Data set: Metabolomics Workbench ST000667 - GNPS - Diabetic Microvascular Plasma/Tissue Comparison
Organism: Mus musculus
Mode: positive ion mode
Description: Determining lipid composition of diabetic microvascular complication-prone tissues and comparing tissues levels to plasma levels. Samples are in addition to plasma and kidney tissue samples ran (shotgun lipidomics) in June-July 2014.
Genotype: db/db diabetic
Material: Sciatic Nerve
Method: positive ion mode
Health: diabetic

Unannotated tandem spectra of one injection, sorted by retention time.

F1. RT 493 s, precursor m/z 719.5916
59.063; 0.21 | 319.198; 0.05 | 578.508; 0.18 | 578.536; 0.02 | 604.526; 0.23
659.511; 0.02 | 719.592; 1.00

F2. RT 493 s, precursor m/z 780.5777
164.008; 0.02 | 250.255; 0.02 | 252.274; 0.04 | 264.266; 0.36 | 282.277; 0.04
335.332; 0.05 | 339.289; 0.06 | 481.398; 0.02 | 600.593; 0.08 | 600.624; 0.08
602.613; 0.03 | 617.561; 0.02 | 617.613; 0.02 | 618.616; 0.05 | 737.538; 0.22
745.616; 0.06 | 778.153; 0.03 | 780.582; 1.00

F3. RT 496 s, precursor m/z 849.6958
184.074; 0.10 | 185.075; 0.03 | 186.077; 0.03 | 580.447; 0.02 | 633.620; 0.02
634.613; 0.02 | 634.633; 0.03 | 650.633; 0.03 | 651.640; 0.03 | 652.636; 0.05
812.690; 0.02 | 813.699; 0.04 | 814.693; 0.27 | 831.721; 0.02 | 832.679; 0.04
832.704; 0.09 | 844.674; 0.24 | 849.687; 1.00

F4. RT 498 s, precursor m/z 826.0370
262.252; 0.15 | 263.257; 0.07 | 627.626; 0.11 | 629.646; 0.04 | 644.630; 0.05
645.635; 0.34 | 663.648; 0.05 | 807.688; 1.00

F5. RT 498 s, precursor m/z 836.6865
252.269; 0.03 | 264.270; 0.14 | 282.279; 0.03 | 290.280; 0.02 | 366.368; 0.03
384.388; 0.06 | 618.622; 0.16 | 630.615; 0.34 | 632.639; 0.09 | 644.629; 0.03
648.627; 0.16 | 651.525; 0.03 | 656.627; 0.17 | 658.642; 0.03 | 674.646; 0.03
810.674; 0.09 | 834.017; 0.01 | 836.696; 1.00

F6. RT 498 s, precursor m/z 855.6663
184.073; 0.14 | 290.287; 0.03 | 645.636; 0.04 | 656.634; 0.04 | 657.636; 0.26
661.613; 0.04 | 674.648; 0.05 | 675.646; 0.32 | 683.601; 0.05 | 807.584; 0.16
820.694; 0.08 | 837.696; 0.94 | 838.705; 0.04 | 844.677; 1.00 | 845.672; 0.06
846.691; 0.04 | 855.671; 0.83

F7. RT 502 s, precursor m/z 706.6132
59.065; 1.00 | 408.319; 0.28 | 409.316; 0.43 | 410.324; 0.21 | 601.489; 0.78

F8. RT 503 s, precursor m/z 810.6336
252.263; 0.06 | 264.267; 0.54 | 264.286; 0.08 | 365.301; 0.06 | 392.294; 0.32
419.352; 0.54 | 423.383; 0.09 | 612.619; 0.22 | 616.577; 0.09 | 618.629; 0.14
630.616; 1.00 | 632.626; 0.13 | 648.604; 0.09 | 648.634; 0.15 | 648.672; 0.06
669.624; 0.22 | 792.662; 0.46 | 792.689; 0.25

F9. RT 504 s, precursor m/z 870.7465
59.064; 0.11 | 184.074; 0.73 | 264.269; 0.10 | 614.619; 0.11 | 632.632; 0.43
650.641; 0.08 | 794.684; 1.00 | 812.695; 0.32 | 867.910; 0.13

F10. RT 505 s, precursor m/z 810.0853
59.065; 0.04 | 629.593; 0.12 | 661.578; 0.06 | 661.614; 1.00 | 661.643; 0.06

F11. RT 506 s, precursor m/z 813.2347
252.267; 0.04 | 264.268; 0.43 | 282.279; 0.06 | 602.622; 0.04 | 614.621; 0.24
616.636; 0.05 | 632.631; 0.72 | 633.637; 0.05 | 650.643; 0.10 | 794.682; 1.00
795.687; 0.14

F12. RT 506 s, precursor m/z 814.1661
264.269; 0.28 | 265.272; 0.18 | 282.279; 0.03 | 614.622; 0.03 | 615.625; 0.18
617.641; 0.03 | 632.632; 0.09 | 633.635; 0.56 | 651.646; 0.06 | 795.686; 1.00

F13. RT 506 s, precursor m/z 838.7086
264.268; 0.16 | 640.635; 0.12 | 658.645; 0.42 | 676.658; 0.05 | 820.699; 1.00
834.674; 0.07 | 838.702; 0.68

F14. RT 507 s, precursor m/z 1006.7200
116.969; 0.02 | 195.036; 0.23 | 264.268; 0.02 | 535.312; 0.01 | 614.620; 0.04
632.633; 0.13 | 650.641; 0.02 | 794.684; 0.38 | 812.695; 0.16 | 948.729; 0.01
1006.720; 1.00

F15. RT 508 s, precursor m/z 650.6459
252.268; 0.03 | 264.268; 0.51 | 265.272; 0.06 | 266.273; 0.04 | 282.279; 0.08
614.615; 0.10 | 632.630; 1.00 | 650.641; 0.36

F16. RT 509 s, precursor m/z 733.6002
59.063; 1.00 | 184.076; 0.29 | 280.246; 0.11 | 280.269; 0.10 | 339.287; 0.62
716.500; 0.71 | 716.541; 0.49

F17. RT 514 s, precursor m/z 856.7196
184.074; 0.05 | 658.646; 0.03 | 676.656; 0.53 | 694.668; 0.92 | 836.689; 0.19
838.698; 0.03 | 856.716; 1.00

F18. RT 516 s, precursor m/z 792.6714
265.250; 0.04 | 491.372; 0.11 | 493.389; 0.56 | 495.402; 0.07 | 505.383; 0.02
519.405; 0.17 | 577.518; 0.07 | 603.530; 0.22 | 603.576; 0.02 | 605.550; 0.06
606.545; 0.09 | 607.559; 0.25 | 651.536; 0.03 | 734.563; 0.04 | 775.615; 0.02
775.661; 0.03 | 792.663; 1.00

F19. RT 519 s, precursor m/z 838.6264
164.008; 0.04 | 264.266; 0.07 | 280.304; 0.06 | 292.299; 0.27 | 384.377; 0.04
449.400; 0.06 | 646.655; 0.11 | 653.550; 0.15 | 658.645; 0.51 | 675.638; 0.11
676.640; 0.05 | 676.664; 0.11 | 676.691; 0.05 | 697.624; 0.10 | 795.588; 0.12
820.684; 0.03 | 836.018; 0.03 | 838.632; 1.00

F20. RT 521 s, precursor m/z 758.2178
147.069; 0.01 | 149.047; 0.01 | 207.034; 0.01 | 221.085; 0.03 | 281.052; 0.13
295.105; 0.02 | 299.060; 0.02 | 325.003; 0.01 | 326.965; 0.01 | 341.016; 0.05
344.983; 0.01 | 355.063; 0.04 | 359.032; 0.02 | 415.019; 0.01 | 415.037; 0.04
429.089; 0.11 | 503.103; 0.13 | 758.220; 1.00

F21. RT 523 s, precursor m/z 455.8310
86.099; 0.08 | 125.000; 0.05 | 163.021; 0.13 | 321.208; 1.00 | 339.219; 0.25
407.326; 0.20 | 455.837; 0.38

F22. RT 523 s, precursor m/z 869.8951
184.072; 0.72 | 264.264; 0.33 | 658.650; 0.96 | 658.671; 0.33 | 676.651; 0.15
684.582; 0.60 | 810.582; 0.45 | 810.617; 0.24 | 810.662; 0.24 | 844.690; 1.00
852.688; 0.33 | 852.750; 0.17 | 865.725; 0.08 | 866.610; 0.25 | 866.645; 0.17
866.672; 0.13 | 866.705; 0.34

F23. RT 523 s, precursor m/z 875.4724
125.000; 0.05 | 184.074; 1.00 | 185.076; 0.28 | 186.078; 0.11 | 689.640; 0.04
690.648; 0.08 | 872.705; 0.05 | 873.716; 0.08

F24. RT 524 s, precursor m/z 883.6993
184.073; 0.11 | 711.620; 0.07 | 835.617; 0.13 | 872.707; 1.00 | 883.697; 0.12

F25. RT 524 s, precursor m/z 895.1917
146.982; 0.08 | 689.641; 0.24 | 711.624; 0.72 | 712.627; 0.05 | 835.616; 1.00
836.620; 0.12 | 891.826; 0.04 | 895.193; 0.19

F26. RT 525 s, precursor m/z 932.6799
184.073; 0.08 | 873.711; 0.17 | 874.715; 1.00

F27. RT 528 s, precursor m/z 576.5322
107.049; 0.27 | 149.058; 0.38 | 163.113; 0.11 | 167.070; 0.36 | 195.031; 0.04
447.377; 0.77 | 447.398; 0.43 | 503.447; 1.00 | 559.519; 0.32 | 576.529; 0.93

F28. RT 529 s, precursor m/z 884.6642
184.074; 0.14 | 337.274; 0.16 | 425.397; 0.26 | 589.490; 0.16 | 687.449; 0.07
687.628; 0.33 | 689.641; 1.00 | 704.692; 0.10 | 705.622; 0.07 | 722.704; 0.10
835.611; 0.08 | 836.650; 0.07 | 849.700; 0.11 | 867.703; 0.10 | 872.708; 0.18
873.718; 0.23 | 874.610; 0.11 | 874.640; 0.07

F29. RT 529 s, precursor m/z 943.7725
59.063; 0.03 | 184.078; 0.02 | 336.188; 0.02 | 490.193; 0.03 | 515.218; 0.02
689.648; 0.07 | 771.587; 0.01 | 823.729; 0.02 | 840.547; 0.22 | 865.615; 0.02
872.687; 0.06 | 872.716; 0.13 | 883.589; 0.41 | 885.708; 0.05 | 908.735; 0.02
926.746; 0.04 | 926.783; 0.02 | 943.762; 1.00

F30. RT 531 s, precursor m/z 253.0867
59.063; 0.39 | 116.968; 0.74 | 134.979; 0.06 | 195.037; 1.00 | 253.090; 0.12

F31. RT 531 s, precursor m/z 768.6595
467.376; 0.34 | 495.405; 0.42 | 579.533; 0.30 | 627.536; 0.05 | 686.591; 0.04
768.670; 1.00

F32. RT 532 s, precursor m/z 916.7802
59.061; 0.04 | 184.070; 0.04 | 573.505; 0.01 | 617.460; 0.05 | 631.490; 0.03
689.653; 0.07 | 711.615; 0.02 | 722.517; 0.02 | 809.595; 0.05 | 851.516; 0.03
852.620; 0.02 | 852.653; 0.03 | 858.698; 0.28 | 858.744; 0.05 | 881.745; 0.03
899.720; 0.02 | 899.753; 0.03 | 916.768; 1.00

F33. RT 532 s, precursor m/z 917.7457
59.063; 0.04 | 184.076; 0.02 | 195.034; 0.04 | 253.090; 0.12 | 637.468; 0.02
689.644; 0.02 | 822.477; 0.02 | 858.705; 0.02 | 858.755; 0.03 | 859.713; 0.18
882.573; 0.02 | 917.744; 1.00

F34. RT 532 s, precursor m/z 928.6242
543.308; 0.08 | 601.497; 0.04 | 601.519; 0.09 | 629.473; 0.10 | 631.490; 0.04
689.634; 0.05 | 825.559; 0.14 | 825.587; 0.08 | 863.591; 0.04 | 868.612; 1.00
870.680; 0.07 | 870.727; 0.03 | 911.728; 0.05 | 928.622; 0.46

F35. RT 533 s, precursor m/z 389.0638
116.968; 0.37 | 134.979; 0.06 | 195.037; 1.00 | 371.057; 0.20

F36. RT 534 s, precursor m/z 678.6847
59.064; 0.17 | 123.120; 0.01 | 151.147; 0.01 | 264.270; 0.06 | 266.289; 0.03
294.309; 0.02 | 643.579; 0.06 | 660.547; 0.03 | 660.637; 0.03 | 660.664; 0.11
661.600; 0.02 | 678.678; 1.00

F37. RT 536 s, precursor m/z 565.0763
195.037; 0.24 | 268.947; 0.04 | 310.998; 0.06 | 329.008; 0.16 | 353.042; 0.04
371.055; 1.00 | 565.084; 0.10

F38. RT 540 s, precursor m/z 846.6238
195.037; 0.03 | 661.610; 0.76 | 703.666; 0.06 | 704.662; 0.17 | 705.663; 1.00
788.620; 0.03 | 846.615; 0.22

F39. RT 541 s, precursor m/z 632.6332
194.122; 0.02 | 252.268; 0.02 | 264.271; 0.34 | 282.282; 0.05 | 294.221; 0.04
614.610; 0.11 | 632.625; 1.00

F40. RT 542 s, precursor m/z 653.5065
348.303; 0.04 | 433.371; 0.03 | 511.371; 0.27 | 618.568; 0.11 | 635.654; 0.03
653.512; 1.00

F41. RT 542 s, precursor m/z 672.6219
239.235; 0.01 | 397.331; 0.06 | 398.331; 0.12 | 399.338; 0.10 | 552.469; 0.01
552.505; 0.03 | 553.511; 0.09 | 553.550; 0.01 | 637.599; 0.01 | 672.621; 1.00

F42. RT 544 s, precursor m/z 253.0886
59.063; 0.40 | 116.969; 0.81 | 134.979; 0.07 | 152.988; 0.03 | 195.036; 1.00
253.089; 0.16

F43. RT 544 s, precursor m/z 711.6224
59.063; 0.24 | 408.324; 0.02 | 409.319; 0.01 | 410.324; 0.02 | 411.341; 0.01
412.335; 0.01 | 606.530; 0.01 | 606.546; 0.02 | 640.969; 0.02 | 709.355; 0.06
711.619; 1.00

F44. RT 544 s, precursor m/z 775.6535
59.062; 0.14 | 339.286; 0.02 | 340.292; 0.01 | 613.582; 0.01 | 773.166; 0.04
775.649; 1.00

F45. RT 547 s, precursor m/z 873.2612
59.064; 0.07 | 125.002; 0.05 | 184.073; 1.00 | 195.036; 0.07 | 249.190; 0.04
573.489; 0.08 | 575.504; 0.11 | 608.475; 0.04 | 687.624; 0.47 | 688.618; 0.10
864.133; 0.04 | 873.264; 0.96

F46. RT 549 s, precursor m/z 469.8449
85.113; 0.13 | 321.210; 1.00 | 324.314; 0.14 | 339.224; 0.35 | 395.387; 0.36
435.350; 0.12 | 452.452; 0.13 | 452.467; 0.08 | 469.849; 0.68

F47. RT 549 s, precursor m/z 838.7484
521.452; 0.10 | 523.465; 0.13 | 547.471; 0.65 | 549.488; 1.00 | 551.499; 0.27
564.473; 0.04 | 565.469; 0.04 | 575.503; 0.13 | 577.514; 0.23 | 644.629; 0.08
761.510; 0.04 | 761.526; 0.04 | 773.539; 0.08 | 791.541; 0.04 | 803.707; 0.23
803.740; 0.04 | 821.718; 0.17 | 838.739; 0.89

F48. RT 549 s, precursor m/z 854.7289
327.227; 0.01 | 466.323; 0.02 | 468.346; 0.03 | 547.458; 0.04 | 547.480; 0.01
549.476; 0.02 | 551.496; 0.14 | 563.470; 0.08 | 572.468; 0.04 | 574.492; 0.01
578.546; 0.02 | 598.490; 0.04 | 713.627; 0.05 | 761.488; 0.03 | 772.520; 0.11
836.702; 0.07 | 837.682; 0.04 | 854.724; 1.00

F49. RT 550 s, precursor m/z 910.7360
573.502; 0.03 | 575.495; 0.03 | 577.502; 0.03 | 597.479; 0.03 | 599.518; 0.03
601.529; 0.05 | 611.465; 0.11 | 613.477; 0.10 | 619.520; 0.07 | 769.707; 0.03
851.665; 0.03 | 875.733; 0.04 | 875.761; 0.03 | 892.750; 0.04 | 893.719; 0.32
900.732; 0.03 | 901.741; 0.06 | 910.722; 1.00

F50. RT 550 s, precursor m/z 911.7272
184.072; 0.01 | 578.515; 0.01 | 602.524; 0.01 | 612.472; 0.01 | 614.476; 0.01
739.649; 0.04 | 781.589; 0.01 | 795.615; 0.04 | 823.639; 0.02 | 824.541; 0.02
863.652; 0.03 | 876.702; 0.01 | 893.727; 0.02 | 893.751; 0.01 | 894.704; 0.02
900.735; 0.17 | 908.795; 0.01 | 911.724; 1.00

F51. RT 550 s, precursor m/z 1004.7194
739.654; 0.04 | 810.599; 0.03 | 863.642; 0.12 | 922.720; 0.92 | 944.704; 0.03
1004.726; 1.00

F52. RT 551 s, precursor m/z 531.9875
57.073; 0.01 | 58.080; 0.01 | 81.071; 0.03 | 123.117; 0.08 | 124.115; 0.01
236.178; 0.01 | 458.406; 0.01 | 458.914; 0.01 | 461.918; 0.01 | 495.453; 0.02
530.298; 0.01 | 531.992; 1.00

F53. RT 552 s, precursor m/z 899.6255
116.969; 0.10 | 184.073; 0.15 | 195.036; 1.00 | 237.086; 0.11 | 600.507; 0.09
601.516; 0.13 | 602.508; 0.07 | 602.542; 0.07 | 605.548; 0.06 | 628.499; 0.06
714.639; 0.21 | 839.561; 0.05 | 864.675; 0.20 | 869.701; 0.31 | 869.749; 0.18
882.687; 0.11 | 882.736; 0.29 | 899.621; 0.54

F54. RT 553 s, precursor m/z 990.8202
59.065; 0.01 | 264.269; 0.03 | 402.231; 0.01 | 546.518; 0.04 | 548.532; 0.02
564.542; 0.02 | 574.565; 0.01 | 873.700; 0.01 | 908.662; 0.01 | 908.703; 0.02
927.510; 0.01 | 932.776; 0.01 | 955.586; 0.01 | 955.827; 0.01 | 972.823; 0.11
972.877; 0.01 | 987.635; 0.02 | 990.820; 1.00

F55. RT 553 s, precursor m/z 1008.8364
264.268; 0.04 | 546.525; 0.11 | 564.532; 0.10 | 592.556; 0.06 | 814.652; 0.07
923.719; 0.09 | 990.828; 1.00 | 1008.828; 0.69

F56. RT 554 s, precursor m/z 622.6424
59.064; 0.01 | 116.975; 0.02 | 195.039; 0.02 | 254.284; 0.03 | 268.299; 0.22
268.321; 0.01 | 286.292; 0.02 | 286.313; 0.01 | 354.372; 0.13 | 371.049; 0.05
587.614; 0.01 | 604.638; 0.25 | 604.672; 0.08 | 605.336; 0.02 | 605.605; 0.05
605.629; 0.04 | 622.643; 1.00

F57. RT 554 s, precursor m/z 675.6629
360.352; 0.99 | 640.626; 1.00 | 658.636; 0.04 | 675.661; 0.25

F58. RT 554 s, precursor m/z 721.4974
59.064; 0.06 | 406.354; 0.01 | 605.539; 0.01 | 606.550; 0.15 | 680.602; 0.08
680.619; 0.04 | 680.644; 0.03 | 721.499; 1.00

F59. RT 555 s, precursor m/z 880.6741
277.218; 0.03 | 313.275; 0.03 | 551.503; 0.12 | 573.483; 0.06 | 577.525; 0.02
589.481; 0.16 | 686.661; 0.02 | 689.641; 0.03 | 717.658; 0.01 | 717.681; 0.02
739.650; 0.06 | 821.615; 0.03 | 827.708; 0.02 | 829.721; 0.03 | 837.631; 0.07
845.715; 0.03 | 862.757; 0.02 | 880.673; 1.00

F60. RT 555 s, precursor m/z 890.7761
573.485; 0.41 | 575.500; 0.40 | 577.517; 0.07 | 591.492; 0.03 | 599.500; 0.25
601.516; 0.40 | 603.530; 0.05 | 617.512; 0.03 | 837.727; 0.05 | 855.741; 1.00
873.747; 0.18 | 890.774; 0.66

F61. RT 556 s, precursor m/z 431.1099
116.969; 0.21 | 134.979; 0.09 | 152.990; 0.06 | 195.037; 0.81 | 237.084; 1.00
431.110; 0.10

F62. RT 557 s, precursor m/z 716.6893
59.064; 0.46 | 716.689; 1.00

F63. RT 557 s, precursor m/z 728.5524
292.295; 0.02 | 310.306; 0.07 | 313.272; 0.01 | 339.286; 0.47 | 390.276; 0.17
462.301; 0.02 | 587.539; 0.11 | 663.388; 0.03 | 663.412; 0.02 | 677.432; 0.02
693.469; 0.07 | 710.540; 0.05 | 710.596; 0.03 | 728.555; 1.00

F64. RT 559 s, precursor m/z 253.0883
59.064; 0.41 | 88.937; 0.03 | 114.952; 0.03 | 116.969; 0.89 | 134.979; 0.07
152.989; 0.03 | 195.037; 1.00 | 253.092; 0.09

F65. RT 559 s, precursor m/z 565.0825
195.036; 0.27 | 310.997; 0.05 | 329.009; 0.16 | 371.055; 1.00 | 565.075; 0.08

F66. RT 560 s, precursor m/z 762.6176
463.377; 0.08 | 465.393; 0.33 | 491.408; 0.33 | 573.486; 0.33 | 601.516; 0.08
680.618; 1.00 | 702.601; 0.06 | 745.629; 0.05

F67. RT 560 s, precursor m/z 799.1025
217.018; 0.59 | 411.045; 1.00 | 587.066; 0.05 | 605.071; 0.30 | 799.102; 0.18

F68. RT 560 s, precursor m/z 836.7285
313.273; 0.02 | 521.458; 0.02 | 523.470; 0.04 | 537.448; 0.07 | 549.487; 0.11
551.498; 0.12 | 563.462; 0.57 | 565.473; 0.05 | 565.497; 0.03 | 569.449; 0.02
573.487; 0.02 | 577.512; 0.08 | 577.538; 0.02 | 579.529; 0.02 | 591.496; 0.08
651.526; 0.05 | 819.706; 0.19 | 836.728; 1.00

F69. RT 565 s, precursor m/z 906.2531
59.063; 0.02 | 221.085; 0.03 | 266.996; 0.01 | 281.052; 0.03 | 295.104; 0.01
341.021; 0.04 | 355.070; 0.13 | 369.119; 0.02 | 415.036; 0.02 | 429.087; 0.17
503.099; 0.02 | 587.499; 0.01 | 588.496; 0.02 | 605.535; 0.01 | 632.502; 0.01
852.748; 0.01 | 870.761; 0.04 | 906.253; 1.00

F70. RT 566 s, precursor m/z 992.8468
264.268; 0.08 | 427.311; 0.05 | 530.529; 0.06 | 548.539; 0.21 | 566.550; 0.04
974.835; 0.99 | 992.838; 1.00

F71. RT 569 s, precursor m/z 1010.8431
264.269; 0.04 | 311.258; 0.07 | 313.274; 0.14 | 427.303; 0.05 | 549.486; 0.18
551.503; 0.04 | 574.552; 0.14 | 577.520; 0.03 | 592.562; 0.14 | 610.571; 0.04
620.599; 0.04 | 816.792; 0.07 | 992.844; 1.00

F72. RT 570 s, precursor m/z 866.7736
549.486; 0.33 | 551.500; 0.27 | 575.501; 0.65 | 577.516; 1.00 | 579.527; 0.06
592.500; 0.05 | 593.508; 0.08 | 806.587; 0.03 | 831.738; 0.20 | 849.751; 0.14
866.773; 0.76

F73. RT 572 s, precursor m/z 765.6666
59.063; 0.06 | 466.402; 0.04 | 491.393; 0.02 | 492.409; 0.02 | 493.420; 0.12
494.429; 0.25 | 497.453; 0.03 | 520.451; 0.04 | 522.459; 0.05 | 547.481; 0.06
548.480; 0.16 | 575.480; 0.02 | 576.500; 0.05 | 580.534; 0.03 | 603.500; 0.01
624.482; 0.02 | 748.633; 0.03 | 765.673; 1.00

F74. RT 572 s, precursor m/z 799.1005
155.071; 0.09 | 213.039; 0.04 | 217.017; 0.50 | 227.055; 0.55 | 259.080; 0.15
393.032; 0.03 | 411.044; 1.00 | 497.338; 0.04 | 511.361; 0.48 | 587.057; 0.05
605.073; 0.28 | 749.620; 0.10 | 781.652; 0.60 | 799.101; 0.15
